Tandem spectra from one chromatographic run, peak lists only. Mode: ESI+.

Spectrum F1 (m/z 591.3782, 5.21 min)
591.369	100
328.074	35
546.362	34
517.337	31
253.017	30
213.112	29
328.846	28
471.161	28
371.042	27
482.082	27
164.917	25
322.864	25
423.039	25
570.313	25
161.095	25
155.878	24
254.035	24
264.883	24

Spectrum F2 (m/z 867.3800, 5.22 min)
453.165	100
454.168	39
455.170	17
456.175	13
452.748	5
438.196	5
437.164	5
259.008	5
437.199	5
453.099	5
538.404	5
452.096	5
238.273	4
560.786	4
160.863	4
451.973	4
259.194	4
386.966	4

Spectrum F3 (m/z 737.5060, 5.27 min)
737.502	100
389.248	15
319.184	15
386.058	15
410.883	14
557.702	13
567.266	13
721.983	13
593.943	12
492.786	12
495.999	11
221.080	10
574.227	10
624.533	10
366.920	10
434.824	10
438.217	10
611.470	10

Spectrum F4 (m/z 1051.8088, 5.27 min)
537.392	100
538.393	29
539.395	14
251.049	10
781.408	10
105.113	10
389.845	10
198.086	9
575.702	9
129.065	9
801.042	9
278.201	8
439.209	8
496.469	8
134.997	8
460.291	8
796.750	8
535.198	8

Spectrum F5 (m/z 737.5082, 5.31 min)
737.502	100
504.798	6
303.161	5
250.961	5
504.216	5
607.148	4
711.051	4
602.312	4
725.475	4
420.909	4
576.730	4
650.158	4
306.905	4
574.280	4
453.104	4
399.036	4
594.779	4
639.570	4

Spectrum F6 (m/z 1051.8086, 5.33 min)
537.394	100
538.403	49
539.400	21
537.469	11
493.123	10
547.038	10
605.148	10
532.288	10
536.549	10
710.245	10
130.055	9
348.938	9
523.713	9
129.047	9
540.425	9
409.199	9
410.339	8
451.178	8

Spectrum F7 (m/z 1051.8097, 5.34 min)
537.396	100
538.392	29
539.394	14
243.948	10
120.992	9
369.120	9
485.858	9
691.772	8
283.234	8
103.054	7
536.457	7
554.849	7
664.724	7
129.054	7
459.405	7
537.306	7
718.827	7
538.307	7

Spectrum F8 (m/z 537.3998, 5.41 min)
248.988	100
294.884	98
463.174	94
180.075	92
342.878	92
237.162	90
205.916	88
249.025	88
463.855	88
495.796	88
101.956	86
119.082	86
207.029	86
334.865	86
261.059	84
355.891	82
95.016	80
235.938	78

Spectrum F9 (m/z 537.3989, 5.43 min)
158.965	100
314.874	91
321.007	87
318.185	83
219.966	81
345.825	78
164.097	71
308.882	71
410.843	65
259.161	64
425.991	64
440.979	64
519.753	61
238.928	57
251.166	55
277.090	55
386.896	55
433.936	55

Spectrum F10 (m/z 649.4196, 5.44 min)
649.410	100
255.165	41
316.140	41
215.046	39
337.149	37
337.120	36
419.497	35
207.066	34
498.827	34
545.333	34
302.205	33
320.854	32
551.585	30
358.908	29
236.969	28
540.414	28
627.914	28
296.116	27

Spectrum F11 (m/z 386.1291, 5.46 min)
271.062	100
273.061	34
272.065	25
193.052	25
297.078	17
228.018	16
299.081	9
274.064	8
298.082	8
230.018	7
229.022	6
143.075	6
236.087	5
254.030	5
142.087	4
208.101	4
194.056	4
118.065	4

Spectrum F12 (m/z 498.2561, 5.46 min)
271.062	100
273.059	30
297.076	25
272.066	24
386.125	11
326.104	10
298.082	9
193.052	7
228.022	6
299.077	6
274.063	6
230.014	5
142.084	4
108.041	4
388.128	4
245.042	4
143.084	4
236.095	4

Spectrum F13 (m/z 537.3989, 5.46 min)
537.393	100
266.967	17
370.216	17
237.138	15
519.980	14
316.098	13
203.149	13
155.074	12
112.989	12
139.002	12
340.832	12
251.942	12
339.052	12
172.873	11
229.272	11
438.026	10
360.884	10
375.213	10

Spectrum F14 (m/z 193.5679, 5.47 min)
164.049	100
99.091	94
173.014	83
168.972	59
97.992	56
133.954	54
165.055	49
109.026	46
118.945	46
95.049	41
183.011	36
149.073	32
122.067	30
174.003	26
171.033	25

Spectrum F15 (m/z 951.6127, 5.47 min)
437.191	100
438.198	45
439.198	16
537.397	14
539.409	11
540.392	10
538.390	9
231.211	7
628.688	7
454.108	6
782.027	6
435.098	6
221.071	5
537.460	5
153.041	5
431.812	5
188.067	5
214.093	5

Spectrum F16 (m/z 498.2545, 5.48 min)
271.062	100
273.059	40
297.077	32
272.061	27
274.058	13
142.086	12
228.016	11
326.110	7
386.125	6
193.049	5
131.937	5
176.868	5
209.012	5
254.222	5
426.801	5
244.061	4
267.042	4
116.074	4

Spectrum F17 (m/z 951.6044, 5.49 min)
437.193	100
438.194	34
537.398	34
539.396	13
232.108	13
538.150	13
708.373	12
421.906	12
451.220	12
256.930	11
303.113	11
538.405	11
639.152	11
301.096	10
419.175	9
435.177	9
439.218	9
452.735	9

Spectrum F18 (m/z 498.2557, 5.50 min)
271.063	100
297.063	46
362.053	40
272.069	36
254.202	34
273.064	33
179.850	31
270.959	31
122.948	29
386.129	29
400.867	28
228.023	28
254.067	27
298.082	27
339.100	27
299.079	26
327.112	25
158.108	23

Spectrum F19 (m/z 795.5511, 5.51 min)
795.546	100
620.719	20
385.750	19
674.167	19
531.205	19
622.833	18
606.877	18
751.997	17
537.384	17
582.081	17
217.047	16
411.109	16
415.808	16
408.076	15
436.007	15
365.869	15
366.787	14
613.993	14

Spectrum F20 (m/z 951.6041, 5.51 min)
537.386	100
437.185	82
435.177	34
182.877	29
438.212	25
537.771	24
727.427	23
493.414	22
537.217	22
437.043	21
676.350	20
303.116	20
595.259	20
538.392	19
639.876	19
329.247	19
428.785	19
729.318	19

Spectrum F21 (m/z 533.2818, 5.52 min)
121.147	100
437.226	93
517.333	93
369.201	89
167.990	88
385.171	84
173.014	80
350.017	79
290.132	77
143.011	75
326.871	73
153.016	68
219.185	68
256.302	66
346.755	66
282.103	62
454.189	62
413.915	59

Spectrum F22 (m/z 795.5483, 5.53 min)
795.549	100
537.391	26
361.224	19
379.284	18
450.785	17
479.215	16
142.936	14
341.791	14
278.285	14
539.559	13
787.233	13
283.163	12
726.536	12
403.185	11
488.783	11
793.983	11
390.907	10
538.431	10

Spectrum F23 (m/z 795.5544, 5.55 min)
660.783	100
278.285	84
360.343	81
302.029	79
84.040	77
650.889	77
431.047	74
249.129	67
537.435	67
231.021	65
324.845	65
398.817	65
509.100	65
355.189	61
616.659	61
752.095	61
386.188	60
780.469	60

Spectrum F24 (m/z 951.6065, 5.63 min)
437.192	100
537.392	71
438.193	48
538.395	46
438.321	24
376.656	12
502.952	11
539.396	11
311.989	11
540.393	10
440.211	9
369.211	9
436.976	9
720.337	9
537.896	9
437.316	9
439.191	8
205.120	8

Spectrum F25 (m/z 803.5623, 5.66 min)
537.392	100
538.393	53
539.396	16
535.268	6
535.984	5
204.092	5
307.044	5
299.151	4
626.031	4
535.185	4
289.155	4
426.152	4
367.863	4
518.315	4
540.197	4
678.334	4
257.881	4
437.197	4

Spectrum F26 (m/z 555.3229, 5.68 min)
289.152	100
233.088	47
200.951	28
553.339	27
314.182	24
328.784	24
342.855	23
217.079	23
290.151	23
177.029	22
289.183	22
448.880	22
215.060	21
240.842	21
471.136	21
167.071	21
355.110	21
247.958	20

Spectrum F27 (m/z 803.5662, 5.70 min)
537.392	100
538.394	50
539.397	25
289.153	21
537.320	16
66.903	12
540.397	10
538.279	8
425.149	8
538.548	8
577.283	8
432.796	7
535.520	7
709.268	7
128.952	7
452.963	7
654.845	7
468.397	6

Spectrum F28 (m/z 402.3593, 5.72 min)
283.260	100
284.266	33
205.873	26
121.966	22
152.950	22
395.921	21
186.091	20
196.114	20
252.233	20
187.884	19
323.204	19
214.116	18
244.134	18
294.822	18
122.159	17
97.099	16
189.125	16
285.267	16

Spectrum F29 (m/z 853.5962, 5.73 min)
853.591	100
125.850	35
537.394	33
177.106	26
337.163	25
317.887	23
399.203	22
285.190	21
655.997	21
421.203	21
679.096	21
698.301	21
808.000	20
566.020	20
851.306	20
554.379	19
319.081	19
487.235	18

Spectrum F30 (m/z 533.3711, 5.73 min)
533.368	100
369.206	66
143.016	54
353.035	44
288.953	43
144.021	42
278.201	42
198.019	41
345.000	39
438.300	39
362.886	38
445.820	37
278.899	35
384.952	34
454.944	34
504.435	34
332.988	32
361.939	24

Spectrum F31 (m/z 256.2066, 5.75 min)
171.103	100
184.111	30
131.086	20
140.918	18
172.124	15
185.120	14
172.107	14
157.088	13
212.143	13
165.009	13
168.965	13
171.048	13
131.069	12
198.104	12
156.077	12
210.119	12
170.090	11
168.988	11

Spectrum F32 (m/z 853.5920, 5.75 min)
853.581	100
337.106	28
302.967	28
382.243	26
223.160	24
242.923	23
537.392	22
262.176	20
343.188	20
425.138	20
385.156	19
279.125	19
289.146	19
426.193	18
345.200	17
702.047	17
710.038	17
214.918	17

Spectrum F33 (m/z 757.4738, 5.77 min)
757.463	100
537.398	18
686.096	12
551.291	11
557.825	10
251.011	10
490.118	10
287.138	9
288.916	9
507.785	8
537.453	8
658.922	8
221.136	8
689.045	8
344.882	8
427.377	8
403.186	7
358.939	7

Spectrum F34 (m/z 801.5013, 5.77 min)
801.494	100
537.391	74
538.395	41
409.155	30
204.975	30
291.113	27
531.572	27
173.129	26
232.111	25
281.114	25
98.973	24
556.759	23
619.777	23
422.029	22
405.203	22
541.280	22
725.207	22
253.106	21

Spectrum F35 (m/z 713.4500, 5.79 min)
713.444	100
287.150	26
666.623	10
342.893	9
173.069	9
246.110	9
421.387	9
641.327	8
201.101	8
452.134	8
202.078	7
311.177	7
463.230	7
44.927	7
456.784	7
289.119	7
625.299	7
164.919	7

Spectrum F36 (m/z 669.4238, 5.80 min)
669.418	100
537.393	11
229.128	11
331.160	11
511.136	10
542.411	9
419.230	9
133.064	9
220.941	9
598.327	8
171.059	8
186.085	8
375.194	8
111.049	8
259.110	8
410.343	8
539.396	8
597.323	8

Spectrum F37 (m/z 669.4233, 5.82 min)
669.414	100
294.819	17
538.383	10
530.071	10
171.064	10
155.072	9
667.604	9
170.936	9
667.416	9
465.253	8
287.149	8
347.182	8
613.667	8
360.293	8
539.378	8
175.036	7
331.172	7
363.789	7

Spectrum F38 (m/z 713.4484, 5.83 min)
535.456	100
150.936	97
236.161	93
256.917	91
262.849	91
385.167	90
514.078	83
537.412	81
531.007	72
226.945	67
538.396	67
133.984	66
271.159	66
368.339	66
433.011	64
465.175	64
134.997	62
158.965	62

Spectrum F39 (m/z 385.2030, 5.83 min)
133.063	100
185.006	16
277.883	16
156.102	15
169.101	14
167.040	13
162.135	13
103.056	13
171.112	12
252.075	12
297.116	12
231.114	12
214.116	11
121.103	11
356.165	11
69.957	11
156.084	10
172.120	10

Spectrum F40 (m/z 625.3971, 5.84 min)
321.848	100
200.097	86
246.818	80
540.408	76
198.804	74
213.109	73
365.750	73
621.823	73
354.892	64
291.271	60
357.134	59
215.092	56
265.109	56
325.921	56
341.415	56
262.111	54
538.374	54
127.044	53

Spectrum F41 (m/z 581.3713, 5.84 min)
581.363	100
155.066	11
397.030	11
160.048	11
349.167	10
272.139	10
404.172	9
449.994	9
59.999	9
201.004	9
400.814	9
215.085	8
543.281	8
509.260	8
552.688	8
168.928	8
230.107	8
142.059	7

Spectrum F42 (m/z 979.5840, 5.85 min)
537.385	100
465.157	68
616.934	24
657.745	24
158.959	22
440.210	22
466.162	22
593.942	21
588.691	21
238.986	20
399.815	20
411.128	20
522.582	19
675.044	19
332.116	18
479.389	18
670.007	18
277.014	18

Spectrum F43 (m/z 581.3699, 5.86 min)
581.362	100
307.892	19
111.042	18
242.954	18
404.337	18
362.890	16
375.198	16
537.614	16
403.157	16
445.795	16
215.093	15
353.136	14
200.094	14
410.141	14
281.237	12
287.149	12
509.301	12
562.889	12

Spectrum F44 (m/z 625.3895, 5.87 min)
625.386	100
371.157	74
579.358	55
323.014	45
622.445	45
622.381	44
452.502	40
159.912	38
400.934	38
470.010	38
415.049	36
342.237	35
403.189	35
623.424	35
173.077	34
577.327	34
337.214	33
622.413	33

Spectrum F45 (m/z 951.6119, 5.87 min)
437.192	100
537.409	39
438.200	38
538.395	28
676.117	28
638.663	24
302.884	24
539.404	24
392.921	23
218.922	21
271.041	21
499.129	20
537.235	20
748.742	20
249.163	20
325.107	20
435.147	20
377.151	19

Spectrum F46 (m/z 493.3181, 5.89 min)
493.311	100
244.131	10
401.158	10
160.965	10
475.298	9
145.091	8
439.497	8
262.102	8
332.229	8
402.167	8
422.220	8
464.928	8
365.146	7
188.065	7
287.136	7
491.202	7
220.928	7
243.121	7

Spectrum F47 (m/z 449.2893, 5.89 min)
199.091	100
447.111	74
434.500	71
142.981	67
230.020	67
369.141	67
269.980	64
113.048	57
357.135	55
359.238	55
231.999	53
313.210	53
180.941	51
103.054	50
170.975	50
319.159	47
234.016	41
317.224	41

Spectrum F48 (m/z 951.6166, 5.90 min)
537.395	100
438.214	77
405.166	44
437.195	44
385.180	35
406.188	35
405.198	34
226.939	32
295.089	32
371.989	32
435.081	31
539.401	30
262.214	30
538.396	28
231.066	27
615.464	25
408.848	24
439.155	23

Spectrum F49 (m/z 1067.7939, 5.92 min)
553.375	100
555.363	41
537.404	39
539.382	27
551.421	27
129.982	27
107.968	24
511.909	24
660.807	22
585.008	21
534.848	21
599.354	21
314.186	20
552.426	19
553.426	19
265.090	19
538.398	19
464.537	18

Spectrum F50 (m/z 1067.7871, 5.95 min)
357.142	100
553.368	95
537.399	68
538.403	64
573.784	51
493.335	47
232.897	46
871.994	45
416.035	44
551.819	42
341.920	41
559.174	41
554.382	40
243.948	39
421.235	39
245.040	38
800.772	38
504.806	37

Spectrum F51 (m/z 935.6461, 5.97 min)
421.232	100
419.179	58
321.151	31
422.230	23
420.188	15
288.919	13
322.242	12
538.404	12
338.345	12
813.092	11
537.397	11
46.956	11
422.182	11
221.052	10
146.984	10
423.242	10
405.383	9
416.665	9

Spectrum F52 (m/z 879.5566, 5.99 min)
365.134	100
538.398	25
537.380	23
366.148	18
249.981	16
366.253	15
403.182	15
607.038	14
363.129	14
348.956	13
53.907	13
365.172	13
753.017	13
650.426	13
841.253	13
216.979	12
158.967	12
440.783	12

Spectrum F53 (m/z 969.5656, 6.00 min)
455.158	100
457.154	42
456.159	39
537.387	28
237.908	20
458.160	18
959.673	16
541.177	14
218.951	14
374.762	14
917.408	13
800.304	13
459.159	12
385.175	12
540.136	11
455.347	10
636.748	10
345.799	10

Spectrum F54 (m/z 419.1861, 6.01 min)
346.380	100
128.106	98
337.869	82
400.360	72
178.135	67
162.975	66
169.003	61
286.108	57
323.930	54
417.294	54
254.123	51
330.733	48
240.984	44
189.130	39
415.458	39
271.874	38
285.102	31
386.218	13

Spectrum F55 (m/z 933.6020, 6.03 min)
419.182	100
420.179	34
445.858	27
350.817	25
922.026	25
319.795	24
415.138	24
394.330	24
740.989	21
421.235	19
381.753	19
297.082	18
537.393	18
710.721	18
337.185	18
420.288	18
461.894	17
422.326	17

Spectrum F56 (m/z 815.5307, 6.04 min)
537.390	100
729.421	46
214.955	42
299.161	40
539.386	39
393.410	38
538.403	38
390.081	35
743.782	35
285.889	34
551.085	34
538.126	33
729.526	33
492.949	33
347.158	32
790.318	32
420.214	31
457.073	31

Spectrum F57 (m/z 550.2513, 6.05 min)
245.044	100
314.102	78
316.109	76
273.063	58
299.078	56
243.140	48
272.057	45
109.106	40
297.079	39
247.036	36
149.137	35
133.096	34
271.056	34
257.048	34
547.376	34
269.052	32
244.047	32
258.060	32

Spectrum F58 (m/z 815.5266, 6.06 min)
537.388	100
538.394	32
729.402	25
355.861	21
305.162	20
310.089	20
420.892	20
237.086	18
376.193	18
45.980	18
318.882	17
288.909	17
377.178	16
387.146	16
690.361	16
728.087	16
539.389	16
548.831	16

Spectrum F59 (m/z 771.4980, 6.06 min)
685.385	100
677.686	86
146.998	81
240.889	73
257.140	71
199.085	65
458.031	65
616.349	65
171.061	60
347.159	60
472.680	60
590.321	60
291.231	59
537.377	59
479.224	57
686.356	57
132.983	56
214.122	56

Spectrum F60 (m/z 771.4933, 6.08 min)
771.486	100
538.404	14
685.371	11
331.187	10
124.099	10
171.067	10
644.310	9
659.499	9
333.250	9
353.047	9
645.412	9
711.678	9
259.114	8
537.395	8
401.202	8
553.513	8
540.387	8
510.776	7

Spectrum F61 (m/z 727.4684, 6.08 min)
727.460	100
641.337	11
343.981	11
262.953	10
370.191	10
580.617	10
620.000	10
234.995	10
538.389	9
601.374	9
552.984	9
674.328	9
108.855	8
156.077	8
199.099	8
405.183	8
286.873	8
573.331	8

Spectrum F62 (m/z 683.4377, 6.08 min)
683.428	100
217.071	20
298.983	19
562.824	19
347.167	18
458.743	18
455.220	17
170.089	16
218.784	16
230.999	16
415.179	16
665.452	16
183.096	15
446.746	15
680.464	15
111.045	15
200.102	15
301.193	14

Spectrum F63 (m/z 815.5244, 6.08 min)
537.395	100
495.056	36
595.750	32
216.081	28
419.175	28
538.402	28
363.004	27
243.942	26
726.263	26
254.781	23
273.952	22
539.396	22
132.988	21
636.297	21
145.076	21
577.236	21
331.153	20
474.899	19

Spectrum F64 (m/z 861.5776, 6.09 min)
537.383	100
538.399	46
601.545	25
539.407	24
282.862	23
285.284	23
338.027	21
367.901	19
402.387	19
704.707	19
497.269	18
859.538	18
307.872	18
400.079	18
448.944	17
732.067	17
547.382	16
541.396	16

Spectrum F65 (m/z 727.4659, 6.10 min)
727.461	100
641.340	8
262.102	7
375.191	7
537.377	7
351.243	6
255.182	5
642.365	5
155.067	5
127.040	5
538.122	5
215.090	5
170.088	5
185.075	4
369.858	4
243.137	4
303.134	4
340.898	4

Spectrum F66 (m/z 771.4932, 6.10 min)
259.126	100
262.089	97
199.093	95
408.953	95
434.654	91
537.372	86
601.189	86
149.105	83
202.104	81
626.878	79
243.153	78
141.048	72
331.776	72
410.896	69
184.103	66
332.190	64
685.363	64
327.916	62

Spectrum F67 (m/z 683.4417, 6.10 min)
683.435	100
598.339	13
680.441	13
331.171	12
597.335	11
173.119	10
464.967	9
200.099	9
135.004	9
139.056	9
188.059	9
259.118	9
392.188	9
400.341	8
558.215	8
202.087	8
213.116	8
253.972	8

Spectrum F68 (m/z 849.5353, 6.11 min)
537.393	100
538.398	59
335.127	35
290.892	24
495.778	23
514.783	22
204.815	22
598.337	21
540.403	21
583.249	21
485.098	20
112.115	20
537.308	19
289.925	19
698.039	19
385.187	18
434.144	18
358.958	18

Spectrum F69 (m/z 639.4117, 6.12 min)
199.091	100
156.075	98
127.034	83
174.126	81
243.111	81
567.300	77
249.154	73
185.109	69
227.126	69
408.187	69
170.082	67
196.976	67
538.406	67
539.407	64
430.188	62
484.774	62
401.226	59
415.873	59

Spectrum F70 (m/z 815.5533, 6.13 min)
537.392	100
538.395	36
539.393	16
301.136	5
537.325	2
540.394	2

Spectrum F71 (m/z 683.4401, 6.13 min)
683.435	100
597.316	10
243.120	8
200.094	6
405.157	4
139.876	4
231.104	4
247.107	4
174.094	4
199.091	4
288.155	4
105.988	4
183.102	4
461.651	4
169.086	4
172.065	4
112.043	4
141.051	4

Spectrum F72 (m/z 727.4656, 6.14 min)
727.456	100
331.160	12
536.659	11
273.936	11
538.362	11
496.084	10
198.925	10
591.328	10
287.139	9
440.909	9
578.590	9
693.293	9
500.736	9
301.142	9
198.112	8
155.067	8
479.224	8
520.243	8

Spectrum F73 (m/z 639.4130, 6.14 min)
639.405	100
553.291	13
301.135	8
188.059	6
554.301	6
391.196	5
101.061	5
186.100	5
402.227	5
271.161	5
200.128	5
418.764	5
124.854	5
171.059	5
302.129	4
474.179	4
215.088	4
218.045	4

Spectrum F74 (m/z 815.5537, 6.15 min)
537.393	100
538.396	50
539.391	11
301.141	7
540.400	3
509.782	2
537.297	2
429.173	2

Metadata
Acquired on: maXis
Study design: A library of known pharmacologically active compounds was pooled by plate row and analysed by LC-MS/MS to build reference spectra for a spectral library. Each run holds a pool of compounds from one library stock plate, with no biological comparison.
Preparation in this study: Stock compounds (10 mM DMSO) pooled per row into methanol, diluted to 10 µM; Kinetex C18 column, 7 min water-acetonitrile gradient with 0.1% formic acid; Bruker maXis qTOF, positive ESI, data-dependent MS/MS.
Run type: standard
Dose: 10 µM
Extract: methanol
Project: NIH Pharmacologically Active Library
